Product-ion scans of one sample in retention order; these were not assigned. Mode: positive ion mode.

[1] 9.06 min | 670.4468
[97.1003] 63
[102.0693] 65
[133.0847] 61
[175.1310] 83
[215.1372] 67
[242.2461] 83
[260.1352] 61
[279.2404] 63
[309.2843] 237
[310.0652] 67
[323.2569] 85
[330.2083] 100
[393.3663] 85
[420.2404] 70
[441.1978] 61
[608.5572] 67
[666.9451] 115
[667.3553] 70
[667.4208] 78
[667.4872] 76
[667.9669] 91
[668.4654] 126
[668.6071] 74
[668.6553] 96
[668.9333] 70
[670.4445] 999

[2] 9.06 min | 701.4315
[83.0841] 79
[141.1254] 59
[191.1439] 72
[217.1476] 57
[282.2692] 63
[283.2586] 147
[309.2856] 63
[314.1105] 79
[343.0294] 57
[419.2419] 57
[443.2746] 70
[458.4033] 59
[534.7245] 61
[551.4865] 102
[603.5368] 72
[615.4045] 66
[673.6123] 97
[692.9016] 66
[697.5236] 72
[698.1258] 72
[698.4483] 86
[698.5126] 84
[698.5529] 70
[698.6626] 120
[699.3992] 66
[699.4663] 227
[699.5336] 165
[701.4323] 999

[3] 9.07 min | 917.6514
[115.0788] 103
[193.1663] 118
[195.1034] 77
[261.1216] 115
[262.1987] 77
[269.1207] 89
[289.2933] 74
[309.2845] 106
[561.4241] 86
[680.2686] 91
[690.5010] 94
[772.4818] 91
[775.0025] 79
[831.0429] 74
[837.5214] 91
[839.5569] 101
[841.0090] 74
[864.5830] 74
[912.0733] 84
[913.6185] 130
[913.8059] 82
[914.1029] 315
[914.5460] 86
[914.5911] 122
[914.6945] 96
[915.1373] 130
[915.6129] 377
[917.6609] 999

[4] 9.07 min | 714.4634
[121.1033] 349
[129.0927] 383
[157.0751] 360
[211.1254] 383
[215.1814] 430
[284.8252] 349
[285.1493] 337
[307.2637] 325
[309.2808] 627
[311.2953] 453
[323.2394] 453
[331.1681] 441
[351.3180] 453
[417.2594] 395
[448.8935] 441
[454.3770] 325
[503.2462] 372
[593.8741] 372
[624.3715] 395
[687.4413] 337
[710.5767] 627
[710.9672] 465
[711.4614] 581
[711.5101] 999
[711.5729] 523
[711.9913] 372
[712.5002] 755
[712.5515] 395

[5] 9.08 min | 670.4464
[95.0956] 74
[97.0998] 114
[159.1257] 99
[164.0797] 74
[176.1196] 74
[191.1796] 94
[243.1181] 82
[269.1354] 85
[309.2780] 102
[415.3103] 77
[425.3963] 77
[437.0544] 77
[459.2908] 77
[497.1447] 88
[506.4083] 74
[649.6469] 111
[660.9683] 79
[667.4066] 88
[667.4580] 139
[667.5253] 125
[667.6155] 85
[667.7194] 94
[667.9622] 165
[668.4538] 196
[668.5414] 159
[668.6180] 105
[668.6462] 133
[670.4407] 999

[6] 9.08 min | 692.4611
[81.0726] 85
[99.0483] 74
[133.0993] 99
[174.0837] 112
[206.1357] 71
[283.2495] 71
[301.0746] 88
[309.2686] 82
[323.2444] 69
[326.3017] 91
[326.3245] 91
[341.7357] 102
[356.7400] 107
[369.7854] 69
[377.2137] 69
[405.2586] 107
[431.1284] 80
[473.3114] 82
[478.8896] 71
[482.3203] 77
[648.4037] 88
[688.9822] 74
[689.4483] 184
[689.4965] 137
[689.5305] 165
[690.4781] 135
[690.5658] 126
[692.4584] 999

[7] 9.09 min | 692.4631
[120.0908] 101
[146.0821] 129
[155.9756] 121
[177.1073] 113
[183.0863] 101
[190.8994] 230
[228.1476] 101
[239.1525] 101
[247.2400] 101
[271.2121] 152
[277.2468] 129
[279.7170] 105
[309.2770] 300
[401.1000] 113
[412.2931] 101
[483.3680] 125
[485.3688] 109
[526.2292] 105
[531.4438] 117
[589.3996] 140
[688.4608] 125
[689.4713] 269
[689.6127] 133
[689.9879] 164
[690.4513] 156
[690.4780] 160
[690.5211] 328
[692.4620] 999

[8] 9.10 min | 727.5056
[93.0680] 101
[119.0852] 101
[137.1290] 98
[262.2513] 137
[283.2288] 98
[309.2705] 173
[310.2964] 118
[341.0971] 111
[417.2212] 114
[469.2897] 114
[482.3352] 104
[488.3918] 98
[503.0986] 95
[642.4330] 95
[669.9592] 127
[685.4251] 131
[693.4241] 124
[696.4000] 111
[708.5913] 111
[723.9573] 153
[724.4207] 114
[724.4957] 202
[724.5421] 166
[724.6503] 104
[724.9807] 333
[725.4758] 304
[725.5463] 317
[727.5095] 999

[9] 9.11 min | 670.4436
[113.0699] 73
[134.0905] 68
[137.1334] 71
[155.1423] 81
[173.1105] 76
[173.1284] 133
[183.0920] 73
[187.1408] 65
[195.1221] 68
[236.1357] 76
[279.2362] 90
[309.2775] 90
[323.2514] 90
[383.2234] 92
[412.2733] 84
[429.3540] 68
[615.0972] 68
[621.3479] 95
[636.0109] 114
[649.6256] 68
[666.4656] 76
[667.2085] 109
[667.4327] 95
[667.5011] 166
[667.5415] 133
[667.6639] 68
[668.5280] 147
[670.4473] 999

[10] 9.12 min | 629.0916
[81.0307] 66
[117.0917] 64
[137.1057] 64
[190.9005] 93
[225.0570] 62
[233.1776] 74
[255.2240] 71
[293.2135] 66
[298.1835] 69
[307.2696] 155
[323.2572] 69
[359.2235] 81
[403.2557] 74
[427.3545] 71
[514.6877] 71
[543.3842] 69
[549.5670] 66
[619.3727] 81
[625.4392] 69
[625.4861] 133
[625.5438] 62
[626.4260] 98
[626.5129] 106
[626.9286] 185
[627.1284] 69
[627.4199] 357
[627.4887] 157
[629.0930] 999

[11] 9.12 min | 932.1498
[85.0664] 77
[89.0486] 74
[180.1153] 90
[211.1532] 74
[216.0996] 79
[219.0940] 74
[220.1326] 77
[232.1250] 99
[263.2429] 77
[311.2824] 93
[343.8942] 74
[353.2537] 77
[711.4498] 104
[808.4512] 85
[848.0757] 151
[849.5536] 104
[853.5740] 82
[865.6935] 79
[927.5761] 131
[928.0836] 88
[928.5933] 175
[929.1658] 77
[929.6694] 427
[929.9494] 88
[930.1264] 93
[930.1931] 142
[930.6350] 411
[932.1445] 999

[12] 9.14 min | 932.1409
[173.0671] 46
[204.1560] 61
[246.1195] 49
[307.2701] 49
[309.2834] 101
[333.0833] 51
[420.1664] 48
[568.2817] 54
[627.3799] 51
[631.4647] 60
[759.5867] 46
[766.5285] 55
[782.9866] 49
[846.5667] 74
[847.4528] 52
[847.5649] 74
[849.0430] 68
[851.6566] 46
[852.5304] 54
[853.0857] 58
[919.0782] 54
[927.6790] 72
[928.1074] 94
[928.6696] 89
[929.1054] 81
[929.6722] 135
[930.6328] 371
[932.1414] 999

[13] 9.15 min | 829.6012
[95.0894] 39
[99.0831] 42
[117.0953] 70
[175.1256] 81
[229.1377] 40
[261.1476] 39
[297.2018] 43
[309.2859] 132
[311.3029] 58
[326.8881] 43
[417.3891] 49
[571.3492] 46
[663.4020] 40
[664.9246] 40
[666.3387] 42
[695.4106] 43
[752.4586] 45
[818.9632] 61
[825.5786] 88
[825.6802] 45
[826.0458] 127
[826.4673] 61
[826.5479] 186
[826.6124] 58
[827.0433] 154
[827.5560] 115
[827.6337] 89
[829.5989] 999

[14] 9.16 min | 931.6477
[209.1168] 46
[243.1212] 52
[255.8206] 52
[284.1393] 49
[309.2783] 72
[310.2828] 45
[311.2875] 76
[349.2647] 66
[519.3268] 48
[608.3715] 62
[635.4289] 48
[739.0433] 45
[778.9153] 46
[843.1013] 50
[844.0678] 74
[844.5724] 52
[845.5569] 50
[847.5655] 82
[852.6004] 63
[877.0502] 61
[923.9290] 50
[927.6240] 74
[927.6897] 118
[928.1091] 97
[928.6483] 69
[929.5717] 48
[929.6560] 117
[931.6432] 999

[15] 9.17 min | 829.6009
[105.0674] 89
[156.1116] 86
[195.0569] 84
[227.2013] 122
[262.1978] 84
[279.1082] 84
[307.2657] 159
[309.2819] 335
[311.2141] 89
[515.3170] 81
[553.8264] 84
[571.3696] 122
[603.0299] 81
[650.5899] 95
[668.5703] 119
[766.7679] 105
[774.4664] 81
[786.4675] 84
[810.4889] 84
[825.5521] 289
[826.0128] 216
[826.0541] 559
[826.5538] 356
[827.0410] 159
[827.5455] 205
[827.6247] 81
[827.6639] 86
[829.5970] 999

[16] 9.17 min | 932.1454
[260.2575] 30
[309.2775] 57
[320.2336] 32
[355.1918] 35
[421.7726] 36
[503.3425] 34
[562.3359] 32
[563.8636] 35
[844.5457] 59
[846.0578] 31
[846.5606] 99
[847.5479] 41
[848.5609] 122
[850.0464] 48
[852.0552] 45
[859.0974] 30
[860.0375] 30
[918.1326] 30
[928.6609] 95
[928.9488] 31
[929.0813] 37
[929.1832] 45
[929.5878] 37
[929.6885] 190
[929.9683] 36
[930.1590] 51
[930.6398] 255
[932.1487] 999

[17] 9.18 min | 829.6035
[83.0822] 59
[85.0768] 58
[117.0926] 67
[121.1001] 58
[189.1118] 56
[268.2447] 63
[307.2638] 107
[309.2852] 59
[311.3000] 75
[341.2090] 56
[411.1959] 59
[574.3500] 71
[576.8398] 61
[748.9901] 71
[768.4818] 59
[772.0497] 61
[783.2021] 56
[821.2430] 71
[825.5298] 251
[825.6151] 73
[826.0523] 150
[826.5419] 395
[826.6086] 144
[827.0555] 276
[827.5538] 159
[827.6588] 81
[828.0628] 148
[829.5974] 999

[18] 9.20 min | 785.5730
[105.0757] 58
[123.0437] 60
[123.0850] 60
[125.1406] 52
[175.1301] 66
[199.1453] 60
[225.0770] 56
[283.1228] 60
[309.2868] 124
[325.2643] 68
[452.7220] 58
[511.3348] 58
[513.4084] 60
[697.9700] 72
[701.4868] 62
[737.4186] 60
[780.8632] 56
[780.9724] 68
[781.5140] 296
[781.9571] 62
[782.0334] 160
[782.5250] 533
[782.5871] 102
[782.6255] 86
[783.0260] 244
[783.5563] 144
[784.0099] 74
[785.5715] 999

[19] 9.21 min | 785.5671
[186.1225] 77
[215.1431] 62
[238.0141] 69
[243.1328] 69
[279.1142] 60
[287.1859] 58
[301.2238] 69
[307.2555] 120
[311.2878] 71
[329.1568] 69
[451.1814] 71
[531.2850] 58
[531.3607] 64
[552.8868] 58
[562.3658] 81
[602.4102] 64
[704.4515] 58
[725.0878] 66
[781.5292] 291
[781.5999] 75
[782.0184] 486
[782.1671] 100
[782.5228] 293
[783.0068] 341
[783.5293] 384
[783.6038] 104
[784.0389] 160
[785.5727] 999

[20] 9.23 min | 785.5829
[89.0616] 125
[133.0881] 85
[147.1179] 80
[211.1389] 88
[245.2350] 93
[307.2674] 85
[321.2375] 98
[325.2803] 93
[344.2409] 85
[447.2939] 80
[488.3059] 80
[489.3123] 83
[503.2847] 105
[507.2837] 88
[609.7547] 80
[616.2669] 80
[669.4199] 85
[716.7803] 90
[748.5206] 85
[781.5186] 487
[782.0175] 821
[782.5266] 999
[782.6302] 123
[783.0296] 356
[783.5375] 397
[783.6083] 98
[783.6621] 110
[785.5784] 874

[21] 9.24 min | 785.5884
[89.0584] 175
[121.1067] 97
[162.1376] 112
[255.2244] 91
[277.1386] 94
[285.1861] 91
[307.2642] 215
[325.2812] 122
[359.1958] 91
[501.2754] 106
[529.3444] 94
[576.4333] 97
[682.7405] 109
[701.9604] 97
[780.9434] 112
[781.4470] 131
[781.5123] 568
[781.6136] 115
[781.6600] 112
[782.0251] 546
[782.5257] 999
[782.6270] 194
[783.0253] 428
[783.4095] 97
[783.5329] 534
[783.6019] 178
[784.0330] 421
[785.5808] 880

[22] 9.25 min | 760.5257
[89.0623] 125
[201.1658] 105
[307.2708] 201
[309.2773] 342
[310.2882] 210
[311.2939] 278
[321.2267] 101
[346.7642] 101
[350.2962] 137
[351.2975] 105
[364.2518] 169
[370.3698] 133
[523.3265] 101
[595.4802] 121
[599.4511] 105
[632.0104] 133
[645.9147] 173
[674.9166] 113
[676.4821] 113
[703.4850] 105
[750.5160] 105
[756.5289] 572
[757.0310] 600
[757.4367] 197
[757.5363] 999
[757.9965] 347
[758.0453] 205
[758.4986] 528

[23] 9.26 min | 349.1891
[127.0755] 54
[181.0924] 39
[191.0687] 66
[221.1315] 58
[310.3093] 66
[311.2408] 51
[331.1837] 51
[347.1718] 105
[347.2285] 80
[349.1870] 999

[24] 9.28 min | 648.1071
[111.0570] 86
[117.0881] 165
[137.0990] 95
[146.1104] 104
[173.0853] 125
[233.1751] 147
[289.2093] 95
[329.1443] 92
[364.2133] 125
[397.2361] 95
[450.2539] 82
[502.1523] 104
[575.8795] 86
[576.5233] 95
[587.5504] 86
[604.4095] 86
[605.4470] 95
[633.3632] 89
[641.1364] 98
[644.2385] 92
[644.4504] 174
[644.4962] 125
[645.3486] 150
[645.4153] 211
[645.4652] 403
[645.9457] 165
[646.4825] 174
[648.1093] 999

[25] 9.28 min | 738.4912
[89.0596] 110
[117.0908] 191
[161.0590] 139
[161.1268] 114
[173.1587] 147
[211.0884] 118
[295.2256] 110
[309.2743] 363
[310.2864] 110
[311.2845] 114
[389.1690] 151
[401.1364] 126
[469.2939] 167
[485.2910] 322
[486.2917] 143
[635.3956] 114
[656.4490] 183
[699.1890] 126
[707.9507] 130
[723.9975] 114
[735.0198] 200
[735.5104] 175
[735.5615] 261
[736.4922] 285
[736.5435] 130
[736.6951] 114
[736.9804] 134
[738.5020] 999

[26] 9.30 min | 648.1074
[110.0746] 76
[118.0973] 82
[140.0379] 70
[144.9850] 70
[189.1674] 70
[208.0591] 68
[221.1912] 82
[247.8357] 121
[253.1917] 76
[262.2500] 82
[273.1989] 101
[283.2687] 135
[293.2188] 84
[313.3417] 70
[319.2272] 90
[326.2939] 70
[337.2292] 73
[361.2313] 96
[361.2598] 84
[389.2499] 87
[401.2947] 84
[617.0376] 115
[644.4916] 73
[644.9557] 93
[645.4501] 205
[646.3734] 73
[646.4468] 135
[648.1094] 999

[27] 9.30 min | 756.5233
[89.0640] 260
[159.0729] 330
[189.0971] 290
[231.1176] 380
[236.1240] 260
[241.1823] 330
[263.2434] 300
[303.1682] 270
[309.2785] 590
[311.2916] 420
[313.2874] 300
[326.3087] 290
[329.1624] 330
[463.8125] 290
[469.3046] 260
[471.4230] 290
[497.2147] 290
[553.3672] 280
[588.8796] 270
[624.5070] 260
[696.8247] 270
[697.0873] 280
[753.4883] 700
[753.5798] 999
[754.0090] 290
[754.0562] 430
[754.4967] 679
[754.5836] 849

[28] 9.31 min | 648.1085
[99.0419] 53
[113.0612] 40
[151.1192] 40
[157.0576] 62
[170.0913] 44
[228.8205] 49
[241.1010] 46
[247.1634] 59
[255.1500] 49
[264.1693] 47
[289.1436] 46
[305.8654] 43
[307.2502] 41
[309.2294] 53
[334.9499] 43
[427.3139] 41
[496.3431] 43
[583.3846] 62
[629.4486] 44
[644.5943] 52
[644.9507] 65
[645.3452] 58
[645.4833] 71
[645.7975] 46
[645.9485] 44
[646.4837] 134
[646.5388] 59
[648.1041] 999

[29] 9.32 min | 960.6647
[193.1252] 72
[244.1649] 98
[282.2173] 72
[329.2033] 80
[354.3169] 77
[420.1562] 93
[482.3012] 70
[526.2639] 67
[568.6335] 75
[718.3928] 77
[761.7705] 77
[798.5620] 98
[856.4919] 72
[874.0654] 72
[875.5577] 70
[879.5822] 85
[880.6038] 93
[883.0710] 72
[885.4979] 77
[891.5169] 90
[916.5771] 70
[956.7163] 114
[957.6313] 111
[958.1749] 106
[958.6363] 222
[958.7068] 77
[959.1369] 83
[960.6617] 999

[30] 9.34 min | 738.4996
[156.9530] 109
[237.0973] 99
[263.2426] 164
[277.1973] 109
[302.9826] 103
[307.2619] 202
[309.2756] 195
[310.2799] 103
[311.2920] 226
[325.2734] 96
[411.3591] 147
[469.1593] 113
[475.3107] 109
[485.2990] 140
[487.3149] 175
[593.5297] 96
[635.3432] 127
[695.5339] 96
[699.0184] 116
[699.8980] 96
[717.4417] 103
[735.3280] 157
[735.5162] 109
[735.5674] 171
[736.4470] 137
[736.4832] 270
[736.9800] 96
[738.4937] 999

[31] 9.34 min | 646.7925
[79.0515] 510
[99.0803] 638
[173.1308] 574
[213.0781] 638
[256.9192] 595
[264.1144] 616
[264.2663] 638
[267.1822] 787
[273.1864] 553
[308.2655] 553
[311.2749] 531
[331.2487] 680
[438.2824] 574
[467.3990] 616
[467.8109] 553
[518.1351] 553
[583.4058] 680
[586.4462] 553
[604.7043] 787
[628.7376] 744
[630.4499] 787
[634.1052] 574
[634.6633] 765
[641.0541] 616
[643.3798] 574
[643.4441] 999
[643.9026] 531
[644.4543] 787

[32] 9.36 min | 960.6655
[81.0708] 82
[152.1528] 70
[169.0828] 61
[173.0738] 65
[238.1497] 84
[283.2774] 86
[311.2928] 68
[413.2803] 100
[485.3611] 70
[495.8483] 70
[563.3998] 61
[633.3989] 68
[645.5067] 68
[651.4296] 93
[682.8517] 61
[779.0256] 61
[875.5602] 68
[876.5563] 61
[879.0341] 65
[882.5845] 70
[901.9391] 86
[930.0070] 72
[956.9384] 68
[957.6116] 77
[958.1536] 61
[958.5984] 65
[958.6962] 124
[960.6614] 999

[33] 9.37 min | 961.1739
[190.9046] 63
[267.2539] 63
[282.1857] 63
[341.2208] 86
[355.2231] 96
[358.8217] 78
[421.2081] 101
[548.8598] 76
[744.9516] 68
[797.8235] 70
[845.5847] 73
[846.8945] 63
[865.0977] 70
[866.5935] 76
[902.5698] 76
[905.9124] 98
[911.5668] 70
[940.2981] 76
[942.5262] 98
[956.1461] 65
[956.6421] 101
[956.7719] 68
[958.1297] 101
[958.1944] 111
[958.7024] 91
[959.1643] 96
[959.6488] 269
[961.1647] 999

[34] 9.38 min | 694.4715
[89.0595] 122
[129.0872] 141
[190.9064] 146
[199.1409] 179
[245.2283] 184
[266.2455] 132
[283.3012] 226
[307.2685] 396
[309.2786] 207
[311.2989] 184
[312.3045] 127
[321.1678] 122
[407.3691] 137
[459.3341] 141
[547.3970] 137
[642.9652] 156
[658.6453] 127
[667.4434] 132
[678.6375] 264
[681.5806] 132
[683.4609] 137
[691.4811] 387
[691.6857] 146
[691.9605] 363
[692.4670] 391
[692.5147] 231
[692.5853] 217
[694.4708] 999

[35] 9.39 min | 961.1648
[313.1506] 57
[464.9922] 59
[571.8340] 68
[693.4398] 57
[710.8462] 59
[715.4696] 50
[717.4612] 61
[739.4583] 48
[772.9675] 50
[792.5803] 72
[794.7989] 51
[802.5388] 53
[807.9101] 48
[836.0071] 53
[857.0113] 51
[865.1249] 50
[929.1269] 61
[943.5688] 55
[948.5973] 53
[957.6340] 50
[957.6802] 75
[957.7322] 86
[958.1873] 112
[958.6719] 92
[959.1520] 99
[959.4522] 51
[959.6561] 237
[961.1693] 999

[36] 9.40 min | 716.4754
[133.1014] 285
[149.1352] 250
[151.1470] 285
[153.1704] 294
[164.1525] 268
[165.0644] 259
[175.1320] 241
[195.0672] 294
[228.1630] 241
[267.1765] 285
[312.2827] 277
[325.2907] 277
[358.8133] 277
[403.2393] 642
[413.0516] 259
[447.2960] 277
[454.4034] 348
[540.4382] 250
[554.3437] 303
[649.0967] 277
[690.1901] 277
[713.0007] 312
[713.4854] 740
[713.6013] 508
[713.9783] 999
[714.4658] 562
[714.5139] 482
[716.4861] 678

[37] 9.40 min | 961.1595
[87.0442] 60
[133.0640] 72
[145.0861] 79
[175.1375] 60
[192.9753] 62
[269.8187] 69
[285.1723] 62
[323.2549] 60
[327.1749] 60
[359.1903] 57
[415.1515] 62
[516.2643] 62
[684.4822] 60
[793.5790] 103
[793.6410] 79
[841.6490] 86
[873.5736] 62
[874.5853] 62
[901.6151] 74
[923.6816] 60
[957.1546] 100
[958.1865] 98
[958.6202] 83
[958.7198] 124
[959.2712] 64
[959.5556] 64
[959.6252] 169
[961.1636] 999

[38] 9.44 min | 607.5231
[161.8614] 62
[181.1229] 95
[224.1135] 68
[225.0182] 83
[251.0479] 127
[280.0594] 77
[282.2802] 65
[283.2644] 62
[285.2245] 83
[294.2578] 95
[310.3050] 62
[323.0911] 83
[334.2721] 71
[341.1563] 65
[368.7267] 98
[387.2787] 71
[390.7516] 103
[437.2174] 65
[551.3272] 68
[552.3428] 100
[591.8995] 112
[604.1726] 59
[604.4142] 65
[604.5996] 62
[605.4539] 248
[605.5058] 80
[605.5699] 98
[607.5246] 999

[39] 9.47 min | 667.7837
[113.0707] 194
[200.1252] 243
[215.1469] 173
[244.1627] 243
[271.0774] 173
[275.1079] 167
[313.1860] 167
[356.1913] 222
[365.1523] 180
[397.3127] 173
[429.2731] 236
[451.3881] 208
[487.3116] 215
[494.2755] 229
[505.3382] 180
[525.2715] 187
[548.3342] 194
[569.3145] 222
[629.4125] 444
[647.4758] 180
[648.1020] 236
[664.5096] 312
[664.6439] 187
[665.4385] 999
[665.5446] 694
[665.5583] 756
[665.9650] 437
[667.7894] 840

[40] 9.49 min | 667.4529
[99.0809] 65
[109.0875] 85
[117.0928] 127
[154.1046] 75
[162.9033] 127
[186.1241] 85
[194.1229] 82
[215.1368] 70
[287.1438] 107
[297.2478] 72
[325.2232] 77
[328.2482] 80
[361.2788] 75
[408.2609] 72
[431.2883] 75
[453.7187] 70
[497.2816] 80
[606.3347] 80
[608.3876] 107
[612.4119] 72
[664.0693] 110
[664.2910] 65
[664.4603] 120
[665.3281] 65
[665.4625] 155
[665.5334] 132
[665.5811] 294
[667.4518] 999

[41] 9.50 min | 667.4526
[108.0854] 43
[117.0919] 58
[225.0416] 40
[233.1754] 61
[284.8185] 50
[286.1919] 53
[302.8345] 69
[305.2021] 40
[321.2461] 44
[375.9359] 43
[385.2808] 48
[389.2555] 50
[426.2776] 54
[474.2376] 43
[609.3730] 58
[613.2747] 51
[627.8748] 42
[648.5933] 53
[651.5857] 55
[660.4502] 47
[664.1685] 76
[664.4594] 46
[664.6766] 57
[665.1317] 46
[665.4351] 173
[665.5689] 213
[665.7414] 47
[667.4517] 999

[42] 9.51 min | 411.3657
[79.0541] 55
[137.0490] 40
[149.0976] 69
[169.1043] 47
[171.9998] 59
[177.0088] 119
[190.9000] 47
[190.9988] 55
[195.1054] 38
[197.1347] 52
[215.1429] 38
[259.2456] 59
[275.2730] 109
[279.1513] 50
[300.1640] 62
[311.1531] 52
[349.1473] 47
[373.2933] 55
[386.9973] 83
[393.2663] 62
[396.4177] 47
[409.1828] 85
[409.2239] 88
[409.3465] 50
[411.3628] 999

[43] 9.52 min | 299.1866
[89.0594] 38
[159.1161] 42
[166.0991] 78
[179.0688] 38
[197.1144] 40
[198.1552] 60
[237.1403] 44
[277.9161] 42
[282.9756] 51
[299.1837] 999

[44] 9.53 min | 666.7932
[98.1003] 284
[113.1279] 273
[147.8071] 326
[164.9113] 273
[177.1275] 421
[186.1203] 347
[242.1566] 337
[244.1653] 326
[261.2271] 337
[273.1897] 294
[315.2542] 347
[327.0818] 631
[328.0879] 326
[341.1512] 284
[380.2477] 284
[381.2300] 305
[459.3305] 452
[501.3045] 294
[505.3503] 326
[599.4789] 378
[636.4325] 284
[660.4689] 368
[663.4429] 999
[664.4601] 841

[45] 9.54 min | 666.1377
[85.1032] 326
[128.1394] 356
[133.0869] 316
[195.1499] 346
[215.1481] 593
[233.2283] 306
[248.1595] 336
[251.1241] 534
[267.1769] 742
[307.8288] 336
[331.2128] 346
[363.9416] 554
[384.3016] 366
[385.2357] 672
[395.7002] 366
[439.1975] 395
[447.2809] 356
[452.7402] 306
[499.1134] 306
[505.3391] 722
[551.3177] 415
[599.2602] 306
[607.4106] 474
[616.4250] 336
[662.5008] 613
[663.4791] 999
[664.3350] 593
[664.4561] 544

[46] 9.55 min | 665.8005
[115.0751] 256
[197.0779] 256
[203.0267] 216
[204.1518] 224
[206.1429] 224
[247.8306] 368
[305.8712] 671
[345.2464] 224
[351.2170] 360
[357.2593] 328
[367.2905] 304
[371.1891] 248
[380.7470] 224
[385.2167] 352
[397.0273] 248
[437.2826] 280
[491.3331] 240
[495.2617] 424
[503.3258] 512
[524.8406] 256
[547.2691] 264
[551.3192] 264
[607.3929] 272
[607.5038] 256
[608.4003] 256
[648.6387] 280
[662.7914] 248
[663.4561] 999

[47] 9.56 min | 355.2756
[190.9007] 472
[206.1335] 833
[209.1002] 722
[209.1461] 555
[230.1349] 860
[258.9657] 610
[310.0965] 999
[335.1477] 444
[337.2093] 583

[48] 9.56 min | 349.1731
[179.0659] 646
[333.1546] 999
[347.1494] 588

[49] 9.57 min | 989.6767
[179.1065] 76
[262.1339] 60
[325.2750] 60
[327.2036] 79
[406.2231] 60
[438.9360] 85
[492.9222] 71
[525.2841] 71
[600.4180] 71
[754.5040] 71
[782.5124] 65
[798.5231] 74
[799.5029] 65
[821.0523] 65
[827.5421] 109
[903.6462] 79
[906.1010] 180
[907.5889] 63
[911.4716] 71
[915.5889] 65
[936.9392] 63
[941.8954] 76
[957.5720] 85
[960.6490] 79
[985.2249] 71
[987.2272] 96
[987.7158] 169
[989.6862] 999

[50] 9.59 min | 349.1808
[107.9679] 40
[113.0613] 22
[135.9693] 20
[145.1044] 30
[157.0511] 26
[163.1152] 36
[190.0958] 33
[221.1106] 36
[235.0487] 37
[247.1372] 25
[249.1497] 24
[251.1211] 21
[304.2762] 25
[314.1558] 31
[331.1945] 20
[332.1539] 33
[346.9935] 20
[347.1343] 25
[347.1849] 55
[349.1851] 999

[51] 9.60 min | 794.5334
[93.0725] 180
[101.1028] 145
[109.1023] 272
[137.1022] 109
[139.1078] 118
[227.2171] 158
[235.0852] 131
[293.1663] 123
[298.1331] 123
[309.2801] 223
[371.2517] 118
[439.2922] 127
[525.8597] 153
[623.4589] 180
[640.8856] 131
[641.4149] 136
[667.4594] 289
[675.1838] 140
[682.6672] 123
[704.5740] 175
[715.9758] 175
[783.5278] 123
[785.5574] 123
[790.4915] 118
[791.5406] 114
[792.3892] 123
[792.5508] 158
[794.5301] 999
